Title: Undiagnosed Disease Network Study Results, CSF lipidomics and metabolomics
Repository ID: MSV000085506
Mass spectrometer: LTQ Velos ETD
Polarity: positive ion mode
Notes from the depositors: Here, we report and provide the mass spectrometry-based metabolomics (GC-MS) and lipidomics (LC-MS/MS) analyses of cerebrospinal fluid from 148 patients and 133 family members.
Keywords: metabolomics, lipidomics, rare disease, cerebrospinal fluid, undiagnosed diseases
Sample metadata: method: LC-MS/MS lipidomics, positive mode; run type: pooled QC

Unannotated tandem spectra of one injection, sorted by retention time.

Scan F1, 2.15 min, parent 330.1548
{"MZ": [97.089, 145.140, 175.199, 179.070, 182.181, 186.160, 187.159, 193.194, 203.108, 207.114, 223.044, 229.115, 233.203, 238.163, 241.040, 242.118, 246.205, 252.291, 253.277, 254.251, 268.188, 270.113, 272.152, 274.285, 286.299, 295.209, 312.160, 313.202],
 "intensity": [11, 24, 6, 6, 7, 100, 12, 19, 7, 22, 6, 12, 9, 12, 14, 10, 6, 6, 17, 14, 30, 58, 32, 7, 13, 17, 96, 90]}

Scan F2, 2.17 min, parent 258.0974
{"MZ": [86.015, 104.092, 113.951, 141.143, 142.943, 158.105, 163.124, 171.128, 183.128, 197.106, 198.015, 199.209, 201.231, 202.178, 217.078, 222.125, 224.184, 226.180, 230.968, 240.126, 241.057],
 "intensity": [6, 9, 9, 11, 13, 6, 7, 6, 32, 7, 15, 17, 14, 52, 9, 5, 18, 9, 6, 100, 94]}

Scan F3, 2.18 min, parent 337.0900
{"MZ": [145.083, 191.090, 192.096, 193.102, 238.999, 257.010, 300.835, 318.958],
 "intensity": [5, 6, 17, 13, 100, 48, 5, 5]}

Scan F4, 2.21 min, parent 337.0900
{"MZ": [145.042, 210.154, 239.149, 257.063, 277.152, 279.300, 291.122, 293.069, 294.138, 301.008, 305.032, 318.229, 319.030, 320.168],
 "intensity": [4, 8, 8, 10, 8, 6, 6, 11, 5, 10, 9, 16, 100, 7]}

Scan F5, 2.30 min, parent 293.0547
{"MZ": [197.052, 215.024, 242.985, 261.002, 275.020],
 "intensity": [41, 100, 13, 99, 56]}

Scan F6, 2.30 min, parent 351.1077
{"MZ": [141.122, 144.072, 159.133, 163.152, 171.175, 172.194, 189.153, 207.981, 210.017, 211.165, 218.131, 219.235, 265.006, 267.188, 277.101, 279.213, 292.063, 293.076, 295.147, 305.350, 308.108, 309.145, 315.072, 316.134, 319.329, 332.233, 333.218, 334.159],
 "intensity": [12, 11, 19, 11, 100, 22, 14, 20, 55, 34, 90, 34, 7, 11, 17, 8, 14, 71, 8, 8, 9, 24, 15, 36, 12, 40, 81, 15]}

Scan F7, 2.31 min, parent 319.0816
{"MZ": [70.069, 133.136, 142.998, 151.052, 155.150, 169.132, 193.142, 199.189, 202.251, 221.093, 222.162, 228.141, 231.085, 243.190, 255.253, 258.829, 260.875, 273.295, 274.272, 276.310, 277.285, 286.119, 287.029, 296.992, 299.004, 300.185, 301.127, 302.271],
 "intensity": [11, 24, 11, 9, 6, 9, 9, 27, 14, 16, 18, 13, 23, 10, 7, 21, 8, 6, 36, 20, 27, 37, 22, 80, 17, 49, 100, 50]}

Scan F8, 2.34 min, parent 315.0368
{"MZ": [135.998, 136.982, 219.162, 255.068, 282.969, 296.019, 297.109, 298.100, 315.033],
 "intensity": [22, 4, 6, 9, 100, 21, 23, 12, 55]}

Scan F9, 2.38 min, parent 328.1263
{"MZ": [90.063, 117.054, 133.086, 134.089, 154.079, 231.293, 289.008, 318.694],
 "intensity": [27, 12, 100, 65, 9, 9, 11, 10]}

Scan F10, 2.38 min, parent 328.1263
{"MZ": [89.000, 113.978, 133.043, 134.117, 177.117, 178.049, 222.161, 240.255, 283.172, 310.194, 311.163],
 "intensity": [10, 8, 19, 13, 6, 9, 8, 5, 10, 20, 100]}

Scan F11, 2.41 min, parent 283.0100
{"MZ": [89.067, 133.063, 150.032, 151.092, 173.079, 177.091, 195.086, 221.095, 223.029, 239.190, 265.076, 266.045],
 "intensity": [59, 88, 17, 7, 5, 100, 17, 11, 6, 18, 22, 46]}

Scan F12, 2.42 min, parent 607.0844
{"MZ": [315.010, 589.380, 590.378],
 "intensity": [100, 34, 11]}

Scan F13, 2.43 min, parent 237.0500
{"MZ": [104.040, 118.968, 163.099, 205.001, 219.145],
 "intensity": [4, 25, 7, 100, 10]}

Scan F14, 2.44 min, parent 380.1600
{"MZ": [88.114, 237.033, 267.042, 293.108, 320.142, 321.200, 348.269, 362.132, 363.164, 371.294, 372.210],
 "intensity": [95, 4, 94, 10, 8, 5, 15, 12, 13, 100, 5]}

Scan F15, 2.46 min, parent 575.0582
{"MZ": [282.962, 315.020, 557.249, 558.360, 566.017, 566.833],
 "intensity": [89, 100, 22, 6, 23, 5]}

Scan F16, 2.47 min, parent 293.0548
{"MZ": [197.045, 215.043, 242.996, 261.029, 275.007],
 "intensity": [36, 100, 14, 99, 59]}

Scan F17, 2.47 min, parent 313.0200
{"MZ": [89.118, 110.082, 123.040, 133.050, 148.173, 181.149, 192.124, 193.229, 195.098, 197.208, 206.190, 210.167, 211.163, 227.155, 231.176, 235.067, 237.031, 238.084, 239.146, 247.019, 253.246, 257.308, 268.972, 270.114, 280.160, 281.111, 295.079, 296.072],
 "intensity": [12, 12, 13, 13, 9, 19, 14, 16, 9, 16, 9, 12, 10, 18, 58, 17, 100, 98, 18, 10, 96, 27, 28, 22, 33, 82, 57, 14]}

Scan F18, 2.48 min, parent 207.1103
{"MZ": [70.964, 97.121, 116.123, 117.118, 121.068, 124.971, 131.173, 133.013, 137.033, 141.149, 143.050, 145.136, 147.127, 161.109, 165.179, 166.019, 175.078, 177.098, 179.123, 189.149, 190.199, 207.112],
 "intensity": [4, 14, 4, 26, 29, 5, 16, 7, 27, 8, 15, 19, 16, 5, 23, 7, 21, 9, 11, 100, 8, 65]}

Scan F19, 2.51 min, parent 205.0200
{"MZ": [88.119, 116.043, 130.982, 141.136, 144.114, 145.153, 149.191, 160.879, 163.143, 163.866, 172.160, 172.999, 177.117, 187.102, 188.181],
 "intensity": [13, 6, 51, 7, 34, 21, 97, 9, 58, 19, 53, 100, 20, 40, 81]}

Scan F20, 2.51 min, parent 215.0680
{"MZ": [83.073, 97.065, 101.003, 119.016, 137.126, 165.016, 182.997, 197.118],
 "intensity": [20, 11, 24, 100, 4, 10, 4, 4]}

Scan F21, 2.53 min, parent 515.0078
{"MZ": [104.992, 186.995, 268.999],
 "intensity": [35, 100, 50]}

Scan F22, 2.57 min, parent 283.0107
{"MZ": [89.053, 125.120, 148.006, 150.096, 161.104, 177.190, 195.223, 198.132, 199.184, 207.039, 211.918, 224.161, 227.064, 239.238, 247.124, 249.073, 250.113, 251.164, 265.320, 266.128],
 "intensity": [38, 5, 4, 5, 7, 100, 5, 5, 5, 7, 4, 5, 11, 7, 11, 6, 14, 9, 38, 13]}

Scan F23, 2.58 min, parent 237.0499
{"MZ": [119.062, 159.117, 205.056],
 "intensity": [17, 5, 100]}

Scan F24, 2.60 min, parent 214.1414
{"MZ": [83.077, 112.995, 150.100, 151.051, 153.119, 154.135, 157.084, 163.090, 167.176, 178.227, 181.116, 181.963, 186.121, 195.130, 196.081, 197.023],
 "intensity": [5, 5, 100, 4, 13, 16, 8, 5, 7, 10, 33, 7, 19, 12, 38, 10]}

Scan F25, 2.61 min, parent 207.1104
{"MZ": [121.125, 125.099, 131.068, 132.085, 133.086, 143.051, 148.186, 161.107, 164.007, 165.079, 166.056, 178.879, 188.058, 189.190, 189.956],
 "intensity": [44, 4, 67, 7, 23, 10, 6, 5, 64, 33, 14, 19, 9, 100, 13]}

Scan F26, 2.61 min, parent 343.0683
{"MZ": [138.042, 197.155, 198.033, 211.076, 261.104, 268.137, 300.942, 311.043, 325.351, 326.313],
 "intensity": [15, 7, 93, 5, 7, 19, 36, 100, 5, 8]}

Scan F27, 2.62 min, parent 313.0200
{"MZ": [131.107, 148.151, 149.111, 175.061, 181.017, 195.158, 197.160, 207.213, 211.231, 227.086, 231.094, 235.282, 236.186, 237.133, 238.132, 239.254, 243.176, 251.201, 252.233, 253.123, 254.164, 267.234, 269.070, 280.230, 281.208, 294.229, 295.147, 296.250],
 "intensity": [9, 12, 10, 13, 20, 9, 12, 17, 11, 81, 93, 11, 13, 30, 51, 12, 13, 13, 19, 43, 13, 12, 100, 17, 66, 15, 89, 9]}

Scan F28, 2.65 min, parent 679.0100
{"MZ": [514.922, 596.919, 661.341, 662.429],
 "intensity": [100, 15, 18, 5]}

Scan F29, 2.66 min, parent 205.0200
{"MZ": [119.103, 121.090, 131.102, 142.036, 144.171, 147.166, 149.037, 162.982, 172.086, 173.172, 177.160, 186.165, 188.098],
 "intensity": [12, 11, 83, 5, 9, 34, 75, 26, 100, 28, 18, 5, 63]}

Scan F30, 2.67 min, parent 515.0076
{"MZ": [104.992, 186.995, 268.999],
 "intensity": [33, 100, 49]}

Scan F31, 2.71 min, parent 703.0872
{"MZ": [350.947, 382.942, 538.898, 620.885],
 "intensity": [61, 100, 7, 10]}

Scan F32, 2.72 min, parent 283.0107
{"MZ": [105.036, 133.114, 139.070, 149.064, 150.145, 151.085, 153.115, 170.203, 177.076, 195.203, 197.141, 201.181, 205.135, 206.120, 207.158, 208.172, 219.254, 221.217, 222.004, 223.231, 237.174, 239.210, 249.102, 250.151, 251.124, 264.281, 265.206, 266.140],
 "intensity": [5, 100, 9, 13, 7, 11, 4, 6, 64, 22, 8, 15, 5, 8, 24, 51, 7, 13, 18, 52, 8, 20, 19, 31, 17, 6, 94, 36]}

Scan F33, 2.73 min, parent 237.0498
{"MZ": [104.138, 118.983, 139.147, 159.036, 161.158, 162.122, 163.138, 177.127, 178.997, 191.228, 205.079, 218.205, 219.093],
 "intensity": [6, 16, 5, 4, 5, 6, 13, 9, 7, 4, 100, 10, 24]}

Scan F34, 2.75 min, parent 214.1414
{"MZ": [88.108, 139.139, 140.186, 144.115, 150.029, 153.064, 156.076, 158.192, 170.063, 171.123, 180.944, 182.100, 196.196, 197.168],
 "intensity": [11, 12, 6, 7, 100, 10, 5, 8, 9, 56, 13, 21, 62, 29]}

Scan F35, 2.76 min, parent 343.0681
{"MZ": [138.021, 196.987, 198.047, 211.043, 261.040, 268.177, 301.063, 310.972],
 "intensity": [12, 5, 66, 5, 9, 7, 6, 100]}

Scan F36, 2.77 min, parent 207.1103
{"MZ": [85.111, 89.053, 99.085, 111.123, 121.040, 123.103, 131.115, 135.033, 137.137, 143.085, 145.137, 147.176, 148.024, 149.126, 151.034, 161.140, 163.083, 164.188, 165.132, 171.213, 174.025, 175.154, 177.184, 179.118],
 "intensity": [6, 16, 5, 5, 43, 17, 51, 8, 7, 17, 19, 20, 4, 23, 21, 23, 19, 87, 100, 7, 10, 12, 4, 16]}

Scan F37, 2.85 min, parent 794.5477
{"MZ": [101.059, 103.075, 129.091, 131.070, 133.086, 147.102, 161.117, 177.112, 191.128, 441.912],
 "intensity": [17, 35, 8, 6, 100, 43, 6, 13, 13, 11]}

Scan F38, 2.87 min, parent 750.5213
{"MZ": [101.060, 103.075, 117.091, 129.091, 131.070, 133.086, 143.107, 147.102, 161.117, 177.112, 191.128, 205.144],
 "intensity": [21, 44, 6, 9, 6, 100, 4, 56, 8, 13, 15, 6]}

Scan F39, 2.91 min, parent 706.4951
{"MZ": [101.060, 103.075, 115.075, 117.091, 129.091, 131.070, 131.106, 133.086, 143.107, 145.086, 145.122, 147.102, 161.117, 177.112, 191.128, 205.143, 352.980, 353.983],
 "intensity": [25, 61, 4, 8, 8, 5, 5, 100, 4, 4, 4, 67, 11, 11, 16, 11, 33, 26]}

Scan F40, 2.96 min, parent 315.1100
{"MZ": [105.064, 111.081, 112.961, 121.065, 124.854, 177.208, 179.802, 187.111, 199.233, 209.212, 226.182, 250.197, 255.159, 283.014, 283.109, 297.150, 297.185],
 "intensity": [35, 32, 31, 78, 31, 31, 31, 97, 34, 27, 41, 34, 42, 60, 66, 35, 100]}

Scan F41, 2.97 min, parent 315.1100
{"MZ": [133.162, 165.128, 173.199, 175.115, 179.157, 187.109, 209.182, 216.160, 217.089, 227.261, 237.119, 241.282, 244.207, 251.240, 253.299, 255.181, 257.297, 258.137, 268.179, 269.230, 271.144, 272.956, 279.250, 283.064, 287.333, 296.174, 297.117, 298.097],
 "intensity": [14, 16, 5, 7, 7, 35, 8, 9, 7, 6, 6, 6, 8, 5, 9, 39, 14, 6, 14, 31, 6, 17, 18, 46, 13, 15, 100, 14]}

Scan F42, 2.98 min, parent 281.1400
{"MZ": [188.090, 189.096, 205.105, 206.111, 220.116, 221.122, 248.111, 249.117, 281.144],
 "intensity": [7, 7, 19, 20, 46, 100, 5, 12, 5]}

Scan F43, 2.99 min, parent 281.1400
{"MZ": [205.095, 206.086, 220.122, 221.113, 248.098, 249.085],
 "intensity": [18, 16, 9, 18, 48, 100]}

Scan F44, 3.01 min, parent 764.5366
{"MZ": [99.080, 101.059, 103.075, 115.075, 117.091, 129.091, 131.070, 131.107, 133.086, 143.107, 145.086, 145.122, 147.102, 161.117, 177.112, 191.128, 205.143],
 "intensity": [4, 30, 68, 5, 10, 11, 6, 5, 100, 6, 5, 11, 67, 15, 13, 14, 12]}

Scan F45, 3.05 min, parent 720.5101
{"MZ": [101.060, 101.096, 103.075, 115.075, 117.091, 129.091, 131.070, 131.107, 133.086, 143.107, 145.086, 145.122, 147.102, 161.117, 177.112, 189.149, 191.128, 205.144],
 "intensity": [37, 5, 88, 8, 16, 11, 6, 6, 100, 7, 6, 15, 81, 22, 16, 4, 18, 11]}

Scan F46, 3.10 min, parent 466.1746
{"MZ": [337.024, 393.086, 449.149],
 "intensity": [20, 100, 10]}

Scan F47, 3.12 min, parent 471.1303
{"MZ": [453.193, 454.278, 462.116, 462.785],
 "intensity": [12, 11, 25, 100]}

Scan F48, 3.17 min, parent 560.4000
{"MZ": [101.096, 103.075, 115.112, 117.091, 129.091, 131.070, 131.107, 133.086, 145.122, 147.102, 159.138, 175.133, 177.112, 189.149, 191.128, 203.164, 221.138, 235.154, 560.403],
 "intensity": [28, 15, 5, 14, 7, 6, 23, 92, 100, 13, 43, 6, 36, 35, 10, 21, 6, 4, 6]}

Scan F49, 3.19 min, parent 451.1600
{"MZ": [117.010, 165.031, 175.016, 231.078, 275.068, 313.120, 321.029, 331.131, 339.040, 369.183, 377.092, 387.194, 395.102, 433.154, 451.164],
 "intensity": [4, 16, 7, 8, 5, 5, 7, 100, 13, 7, 41, 46, 74, 43, 27]}

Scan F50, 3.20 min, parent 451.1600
{"MZ": [387.204, 395.119, 433.133],
 "intensity": [52, 100, 44]}

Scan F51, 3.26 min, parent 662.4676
{"MZ": [425.196, 644.717, 645.423, 653.345],
 "intensity": [4, 10, 100, 10]}
